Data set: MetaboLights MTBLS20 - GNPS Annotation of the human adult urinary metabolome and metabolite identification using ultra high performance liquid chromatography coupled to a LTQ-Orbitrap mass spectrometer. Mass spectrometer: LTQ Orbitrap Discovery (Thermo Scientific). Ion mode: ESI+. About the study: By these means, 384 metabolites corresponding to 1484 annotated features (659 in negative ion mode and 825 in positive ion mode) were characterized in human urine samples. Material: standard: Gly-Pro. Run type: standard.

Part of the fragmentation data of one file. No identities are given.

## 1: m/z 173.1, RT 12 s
big peaks | 116.1,173.1
mid-size peaks | 127.1
small peaks | 70.1,132.0,155.1

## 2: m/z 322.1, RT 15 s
big peaks | 189.1,322.1
mid-size peaks | 80.5,169.9,189.1,189.2,201.4,316.8
small peaks | 86.1,86.1,86.1,136.8,154.6,176.6,176.6,201.3,201.5,215.6,241.5,303.0,304.2,304.2

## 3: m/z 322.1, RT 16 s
big peaks | 80.5,189.1,322.1
mid-size peaks | 80.5,86.1,86.1,86.1,136.7,169.9,189.2,193.7,201.4,259.8,316.9
small peaks | 86.1,165.5,173.9,189.2,193.6,210.4,304.2,316.8

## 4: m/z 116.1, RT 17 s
big peaks | 70.1,116.1
mid-size peaks | 80.5
small peaks | 53.8,58.6,61.9,64.4,72.8,80.5,81.0,81.0,84.4,86.1,86.1,86.1,86.1,89.5,102.4,102.5,106.8,106.8,107.3

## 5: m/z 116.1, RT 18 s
big peaks | 70.1
mid-size peaks | 80.5
small peaks | 56.1,63.6,67.3,72.8,73.5,78.9,80.5,80.5,80.5,81.0,82.2,82.2,84.0,86.1,86.1,86.1,86.1,86.1,86.5,89.5

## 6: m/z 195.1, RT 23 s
big peaks | 189.1
mid-size peaks | 80.5,80.5,86.1,98.0,135.1,136.8,165.5,169.9,195.1
small peaks | 60.4,80.5,84.4,86.1,112.6,131.1,138.3,147.1,163.8,176.5,189.0,189.0

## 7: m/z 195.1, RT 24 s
big peaks | 80.5,189.1,189.1
mid-size peaks | 86.1,86.1,98.0,115.1,136.7,169.9,189.2
small peaks | 80.5,86.1,86.5,107.3,138.3,147.1,165.5,184.9,189.0,189.0,189.2,189.2

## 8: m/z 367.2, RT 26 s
big peaks | 195.1
mid-size peaks | 189.1,322.1
small peaks | 138.3,165.5,169.9,176.5,176.6,184.9,189.0,189.2,189.2,193.7,201.3,201.4,259.8,280.1,304.2,316.8,316.9,322.2,337.7

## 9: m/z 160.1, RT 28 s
big peaks | 114.1,142.1
mid-size peaks | 72.1,80.5,136.8
small peaks | 55.3,56.1,59.9,66.6,69.9,81.0,82.3,86.1,86.1,88.8,110.7,115.1,115.2,118.1,124.5,146.1,149.2

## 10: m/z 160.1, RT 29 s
big peaks | 114.1,142.1
mid-size peaks | 72.1,80.5,86.1
small peaks | 51.5,53.8,61.3,66.6,80.5,81.3,86.1,86.1,86.1,86.1,97.8,112.6,115.1,118.1,135.1,136.7,146.1

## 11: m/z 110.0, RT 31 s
big peaks | 89.5
mid-size peaks | 83.0
small peaks | 51.5,66.6,69.0,78.0,80.5,80.5,80.5,86.1,86.1,86.1,98.5

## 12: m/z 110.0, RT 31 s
big peaks | 89.5
mid-size peaks | 83.0
small peaks | 69.0,78.0,80.5,80.5,80.5,86.1,86.1,86.1,89.0,98.5

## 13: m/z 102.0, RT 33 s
big peaks | 61.0
mid-size peaks | 70.0,80.5,81.5
small peaks | 54.4,56.8,63.5,63.6,80.5,80.5,81.0,82.2,85.7,86.1,86.1,86.1,86.1,86.1,86.1,89.5,93.5,93.8

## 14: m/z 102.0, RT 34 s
big peaks | 61.0
mid-size peaks | 70.0,80.5,81.5
small peaks | 67.4,72.8,73.5,78.9,79.2,80.5,80.5,81.3,86.1,86.1,86.1,86.1,86.1,86.1,90.5,93.5,99.3,102.4

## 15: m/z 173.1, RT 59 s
big peaks | 116.1,173.1
mid-size peaks | 127.1
small peaks | 70.1,80.5,86.1,86.1,86.1,132.0,155.1,169.9

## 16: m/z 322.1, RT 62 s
big peaks | 322.1
mid-size peaks | 80.5,189.1,201.4
small peaks | 86.1,86.1,135.1,165.5,169.9,176.5,189.1,189.2,193.7,193.8,201.3,201.4,201.5,204.3,215.6,304.0,304.1,316.9

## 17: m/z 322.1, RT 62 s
big peaks | 80.5,189.1,201.4,322.1
mid-size peaks | 169.9,189.1,189.2,193.7,201.3,201.5,204.3,316.9
small peaks | 80.5,86.1,136.7,165.5,189.0,189.2,193.6,193.8,201.4,258.5

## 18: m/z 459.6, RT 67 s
big peaks | 189.1,201.4,322.1
mid-size peaks | 169.9,189.1,189.2,193.6,193.7,193.8,201.5,204.3,304.0,316.9,316.9,337.7,397.1,459.6
small peaks | 165.5,201.3,215.6,259.7,316.8

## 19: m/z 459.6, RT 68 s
big peaks | 189.1,322.1
mid-size peaks | 165.5,169.9,176.5,193.7,193.8,201.4,215.6,241.5,304.0,316.8,316.9,322.2,337.7,397.1,429.4,459.6
small peaks | 189.1,189.2,193.6,316.9

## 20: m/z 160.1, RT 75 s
big peaks | 80.5,114.1,142.1
mid-size peaks | 72.1,86.1,118.1
small peaks | 53.8,58.3,58.6,61.3,80.5,84.4,86.1,86.1,89.5,107.3,115.1,115.1,124.5,136.8,146.1,154.6

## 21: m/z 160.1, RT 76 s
big peaks | 114.1,142.1
mid-size peaks | 72.1,80.5,86.1,86.1,86.1
small peaks | 67.3,80.5,86.0,86.1,86.1,102.4,115.1,115.1,118.1,118.3,135.1,136.7,136.8,146.1,154.6

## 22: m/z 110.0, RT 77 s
big peaks | 89.5
mid-size peaks | 83.0
small peaks | 69.0,78.0,80.5,86.1,86.1,86.1,98.5

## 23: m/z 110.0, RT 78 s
big peaks | 89.5
mid-size peaks | 83.0
small peaks | 69.0,78.0,80.5,86.0,86.1,86.1,86.1,98.5

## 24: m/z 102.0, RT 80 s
big peaks | 61.0,80.5
mid-size peaks | 81.5,86.1,86.1,86.1
small peaks | 51.5,53.8,56.1,67.3,67.4,70.0,70.6,75.6,80.5,81.0,82.2,86.0,86.1,86.1,90.5,102.4

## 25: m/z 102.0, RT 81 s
big peaks | 61.0
mid-size peaks | 70.0,81.5
small peaks | 56.1,58.3,61.3,64.2,67.3,70.0,79.2,80.5,80.5,80.5,81.0,86.1,86.1,86.1,86.1,86.1,90.5,90.5,99.3

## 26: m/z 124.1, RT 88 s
big peaks | 124.1
mid-size peaks | 51.5,80.5
small peaks | 58.6,66.6,74.2,80.5,80.5,80.5,82.2,86.1,86.1,86.1,86.1,86.1,86.1,102.4,106.8,112.6,114.9,115.1,124.0

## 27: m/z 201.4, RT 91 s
big peaks | 80.5,189.1,189.1
mid-size peaks | 80.5,86.1,86.1,169.9,189.1,189.2,201.4
small peaks | 58.1,66.6,74.2,86.1,136.8,165.5,173.9,176.5,189.0,193.6,193.7,193.8

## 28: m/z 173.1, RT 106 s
big peaks | 116.1
mid-size peaks | 80.5,127.1,132.0,165.5,169.9,173.1
small peaks | 67.3,67.4,70.1,80.5,80.5,84.4,86.1,86.1,86.5,107.3,115.1,131.1,135.1,146.1,163.8

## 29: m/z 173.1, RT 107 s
big peaks | 116.1
mid-size peaks | 80.5,80.5,86.1,86.1,127.1,132.0,165.5,169.9
small peaks | 51.5,56.1,61.3,64.9,70.0,80.5,86.1,86.1,89.5,115.1,135.1,136.8,154.6

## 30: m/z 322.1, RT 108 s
big peaks | 189.1,322.1
mid-size peaks | 86.1,169.9,193.7,316.9
small peaks | 86.1,86.1,146.1,176.5,189.0,189.1,189.2,189.2,193.8,193.8,201.4,201.4,201.4,204.3,215.6,304.0

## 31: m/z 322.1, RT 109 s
big peaks | 189.1,322.1
mid-size peaks | 201.4,322.2
small peaks | 85.7,86.1,86.1,106.8,165.5,189.1,189.2,193.6,193.7,193.7,201.3,201.4,201.5,215.6,259.7,304.0,316.8,316.8

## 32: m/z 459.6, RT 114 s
big peaks | 189.1,322.1,459.6
mid-size peaks | 115.1,136.7,147.1,169.9,189.1,201.4,204.3,215.6,304.0,316.8,316.9,337.7
small peaks | 193.7,194.6,241.5,316.8,322.1,397.1,429.4

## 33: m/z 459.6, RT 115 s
big peaks | 189.1,322.1,459.6
mid-size peaks | 136.8,165.5,169.9,189.1,189.2,193.6,193.7,201.3,201.4,303.0,304.0,316.9,322.2,337.7,397.1
small peaks | 184.9,241.5,322.0,322.2
